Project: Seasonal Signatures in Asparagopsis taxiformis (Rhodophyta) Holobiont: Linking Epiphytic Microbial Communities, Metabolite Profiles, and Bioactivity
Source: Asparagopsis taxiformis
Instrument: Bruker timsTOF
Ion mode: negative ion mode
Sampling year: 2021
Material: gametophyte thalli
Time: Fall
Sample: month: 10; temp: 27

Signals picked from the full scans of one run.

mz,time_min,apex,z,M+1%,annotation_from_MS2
173.0568,0.41,1.5e5,-,-,
253.0930,0.44,2.8e6,1,10,
141.0169,0.44,6.0e5,-,-,
313.1142,0.44,1.9e5,1,13,C11H21O10-
168.0336,0.44,3.9e4,-,-,
146.0459,0.44,1.4e4,-,-,
179.0561,0.44,1.3e4,-,-,
193.0717,0.44,1.0e4,-,-,
160.8425,0.44,9.8e3,-,-,
145.0505,0.44,4.5e3,-,-,
289.0698,0.47,9.3e5,1,10,
124.9914,0.47,7.1e5,1,3,
333.0192,0.47,6.1e5,1,10,
392.9753,0.47,5.0e5,1,10,
347.0283,0.47,4.2e5,1,11,
390.9777,0.47,4.0e5,1,9,
138.8752,0.47,3.3e5,-,-,
182.8250,0.47,2.4e5,-,-,
136.8775,0.47,2.3e5,-,-,
436.9252,0.47,1.8e5,1,10,
116.9724,0.47,1.7e5,-,-,
180.8270,0.47,1.3e5,-,-,
184.8229,0.47,1.2e5,-,-,
434.9271,0.47,9.5e4,1,9,
647.0761,0.47,9.1e4,1,19,
140.8725,0.47,7.7e4,-,-,
645.0783,0.47,6.4e4,1,22,
601.1285,0.47,6.3e4,1,21,
182.9500,0.47,5.1e4,-,-,
450.9327,0.47,4.8e4,-,-,
351.0228,0.47,4.6e4,-,-,
128.0354,0.47,4.5e4,-,-,
691.0257,0.47,4.2e4,1,20,
240.7837,0.47,3.7e4,-,-,
194.8360,0.47,3.6e4,-,-,
226.8995,0.47,3.3e4,-,-,
228.8975,0.47,3.3e4,-,-,
406.9831,0.47,3.2e4,-,-,
404.9862,0.47,3.1e4,-,-,
448.9357,0.47,2.8e4,-,-,
242.7814,0.47,2.6e4,-,-,
494.8826,0.47,2.5e4,-,-,
106.9808,0.47,2.5e4,-,-,
198.8311,0.47,2.5e4,-,-,
305.0232,0.47,2.5e4,-,-,
220.8782,0.47,2.2e4,-,-,
452.9302,0.47,2.2e4,-,-,
689.0273,0.47,2.2e4,-,-,
152.9368,0.47,2.2e4,-,-,
138.0230,0.47,2.0e4,-,-,
184.9470,0.47,1.8e4,-,-,
218.8804,0.47,1.7e4,-,-,
238.7858,0.47,1.7e4,-,-,
496.8805,0.47,1.7e4,-,-,
429.0303,0.47,1.7e4,-,-,
161.0455,0.47,1.6e4,-,-,
154.9338,0.47,1.5e4,-,-,
242.9249,0.47,1.4e4,-,-,
277.0060,0.47,1.4e4,-,-,
244.9229,0.47,1.3e4,-,-,
119.0350,0.47,1.2e4,-,-,
301.0572,0.47,1.2e4,-,-,
492.8847,0.47,1.1e4,-,-,
284.8582,0.47,1.0e4,-,-,
705.0321,0.47,8.8e3,-,-,
605.1242,0.47,7.9e3,-,-,
110.9758,0.47,7.9e3,-,-,
176.8366,0.47,6.6e3,-,-,
247.9789,0.47,6.2e3,-,-,
227.9134,0.47,5.8e3,-,-,
113.0236,0.47,5.8e3,-,-,
703.0335,0.47,5.6e3,-,-,
291.0078,0.47,5.6e3,-,-,
300.8833,0.47,5.6e3,-,-,
104.9538,0.47,4.8e3,-,-,
303.0546,0.47,4.6e3,-,-,
218.7892,0.47,4.6e3,-,-,
428.9530,0.47,4.6e3,-,-,
296.9464,0.47,4.4e3,-,-,
156.9310,0.47,3.9e3,-,-,
234.9396,0.47,3.0e3,-,-,
535.0018,0.47,2.6e3,-,-,
126.9049,0.50,2.8e6,-,-,
381.0053,0.50,1.3e5,1,10,
172.8429,0.50,1.2e5,-,-,
371.0724,0.50,1.0e5,1,13,
160.9219,0.50,8.2e4,-,-,
507.1932,0.50,8.0e4,1,20,C18H35O16-
162.9199,0.50,7.0e4,-,-,
216.8329,0.50,6.7e4,-,-,
218.8310,0.50,6.2e4,-,-,
170.8451,0.50,6.1e4,-,-,
174.8406,0.50,6.0e4,-,-,
152.0387,0.50,5.2e4,-,-,
243.0989,0.50,5.0e4,1,12,
124.0074,0.50,4.5e4,-,-,
214.8349,0.50,3.5e4,-,-,
415.0211,0.50,2.6e4,-,-,
228.8133,0.50,2.3e4,-,-,
230.8111,0.50,2.1e4,-,-,
